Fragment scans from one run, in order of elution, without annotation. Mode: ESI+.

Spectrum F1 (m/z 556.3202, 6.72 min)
over 30%: 267.1721, 295.1679, 313.1781
10 to 30%: 107.0482, 149.0951, 225.1257, 227.1063, 268.1766, 277.1556, 296.1706

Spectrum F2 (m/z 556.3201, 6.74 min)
over 30%: 267.1725, 295.1674, 313.1781
10 to 30%: 107.0490, 149.0951, 227.1050, 239.1769, 268.1759, 277.1572, 296.1705

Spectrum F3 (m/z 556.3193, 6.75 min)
over 30%: 267.1725, 295.1674, 313.1777
10 to 30%: 149.0952, 225.1265, 227.1057, 239.1764, 268.1773, 277.1570, 296.1706

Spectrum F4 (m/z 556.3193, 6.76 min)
over 30%: 267.1721, 295.1677, 313.1786
10 to 30%: 107.0487, 149.0950, 225.1248, 227.1051, 268.1753, 277.1566, 296.1699

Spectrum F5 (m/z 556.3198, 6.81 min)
over 30%: 267.1725, 295.1673, 313.1779
10 to 30%: 107.0483, 149.0946, 225.1253, 227.1045, 268.1756, 277.1561, 296.1704

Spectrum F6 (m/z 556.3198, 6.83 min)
over 30%: 267.1728, 295.1680, 313.1778
10 to 30%: 149.0943, 225.1265, 227.1048, 239.1775, 268.1767, 277.1573, 296.1702

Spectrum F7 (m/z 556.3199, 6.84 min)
over 30%: 267.1727, 295.1678, 313.1785
10 to 30%: 107.0488, 149.0954, 227.1046, 239.1779, 268.1761, 277.1574, 296.1708

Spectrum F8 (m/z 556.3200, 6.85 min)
over 30%: 267.1728, 295.1685, 313.1785
10 to 30%: 107.0484, 149.0948, 225.1267, 227.1055, 268.1766, 277.1579, 296.1705

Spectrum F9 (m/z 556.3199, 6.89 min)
over 30%: 267.1735, 295.1683, 313.1788
10 to 30%: 107.0487, 149.0955, 225.1261, 227.1051, 268.1761, 277.1579, 296.1711

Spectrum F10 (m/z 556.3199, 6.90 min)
over 30%: 267.1729, 295.1681, 313.1784
10 to 30%: 149.0951, 225.1264, 227.1055, 239.1771, 268.1758, 277.1567, 296.1714

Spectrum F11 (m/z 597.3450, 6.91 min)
over 30%: 295.1683, 311.1628
10 to 30%: 265.1598, 283.1711, 293.1536, 313.1742, 329.1709, 473.1645, 595.2144
up to 10%: 269.1119

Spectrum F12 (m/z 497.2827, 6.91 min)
over 30%: 295.1693, 313.1772, 497.2896
10 to 30%: 149.0940, 267.1764, 297.1866, 314.1821
up to 10%: 249.1573, 251.1404, 296.1682

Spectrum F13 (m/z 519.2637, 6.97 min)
over 30%: 353.1712, 519.2697
10 to 30%: 354.1746
up to 10%: 335.1603

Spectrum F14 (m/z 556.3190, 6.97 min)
over 30%: 267.1723, 295.1674, 313.1780
10 to 30%: 149.0962, 225.1256, 227.1060, 268.1751, 277.1573, 296.1707, 554.4658

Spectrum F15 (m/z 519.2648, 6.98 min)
over 30%: 353.1700, 519.2700
up to 10%: 335.1662, 353.2119, 354.1755

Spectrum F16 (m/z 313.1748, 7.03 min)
over 30%: 313.1782
10 to 30%: 295.1689
up to 10%: 173.0936, 199.1091, 207.1124, 211.1091, 225.1278, 253.1198, 267.1722, 277.1578

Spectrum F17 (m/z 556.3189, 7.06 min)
over 30%: 267.1730, 295.1673, 313.1776, 554.4656
10 to 30%: 107.0493, 149.0952, 227.1053, 268.1750, 277.1570, 296.1698

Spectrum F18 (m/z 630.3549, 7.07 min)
over 30%: 265.1564, 293.1508, 311.1625
10 to 30%: 227.1021, 253.1211, 283.1670, 294.1548, 312.1620, 371.1801, 445.2235

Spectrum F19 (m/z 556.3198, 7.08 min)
over 30%: 149.0941, 267.1724, 295.1678, 313.1774, 554.4655
10 to 30%: 107.0490, 225.1239, 227.1071, 277.1585, 296.1699

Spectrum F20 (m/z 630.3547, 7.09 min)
over 30%: 265.1563, 293.1523, 311.1625
10 to 30%: 227.1029, 253.1227, 283.1659, 294.1536, 312.1651, 353.1723, 371.1807

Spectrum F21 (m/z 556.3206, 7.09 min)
over 30%: 267.1740, 295.1677, 313.1783, 554.4667
10 to 30%: 107.0493, 149.0932, 239.1767, 268.1761, 277.1559, 296.1718

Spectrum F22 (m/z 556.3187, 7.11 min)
over 30%: 267.1719, 295.1675, 313.1773, 554.4659
10 to 30%: 107.0480, 149.0954, 227.1039, 277.1540, 296.1714, 314.1803

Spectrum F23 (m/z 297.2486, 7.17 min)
over 30%: 150.0903, 168.0998
10 to 30%: 151.0929
up to 10%: 169.1019, 186.1077

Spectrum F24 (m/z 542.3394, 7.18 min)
over 30%: 177.1251, 267.1727, 295.1667, 313.1782
10 to 30%: 227.1075, 277.1584, 283.1683, 285.1803, 296.1732, 314.1801

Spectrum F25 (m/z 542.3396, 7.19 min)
over 30%: 177.1266, 267.1721, 295.1664, 313.1779
10 to 30%: 175.0738, 227.1092, 283.1659, 285.1813, 296.1718, 314.1812

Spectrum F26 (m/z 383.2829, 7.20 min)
over 30%: 194.1166, 212.1265
10 to 30%: 167.1057, 176.1050, 195.1202, 213.1303, 254.1392, 324.2520
up to 10%: 255.1408, 325.2525

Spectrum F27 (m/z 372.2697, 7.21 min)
over 30%: 183.1006
10 to 30%: 165.0890, 184.1048, 201.1102
up to 10%: 137.0939, 202.1162, 243.1175, 295.2229, 311.1624, 355.2478

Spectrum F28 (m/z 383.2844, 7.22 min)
over 30%: 194.1161, 212.1273
10 to 30%: 176.1054, 195.1201, 254.1374, 324.2534
up to 10%: 167.1038, 213.1291, 306.2400, 366.2610

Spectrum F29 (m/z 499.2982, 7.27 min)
over 30%: 313.1782, 499.3048
10 to 30%: 151.1102, 267.1749, 295.1681, 314.1817
up to 10%: 211.1105, 249.1563, 251.1415, 331.1867

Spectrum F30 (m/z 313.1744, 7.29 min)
over 30%: 313.1786
10 to 30%: 295.1665
up to 10%: 123.0442, 123.0784, 207.1159, 211.1103, 217.1237, 225.1277, 253.1192, 267.1710

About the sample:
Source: Euphorbia lathyris
Mass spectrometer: Maxis II q-TOF
Preparation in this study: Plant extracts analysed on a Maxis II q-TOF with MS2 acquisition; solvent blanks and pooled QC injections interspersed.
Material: stem
Data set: Various plant parts
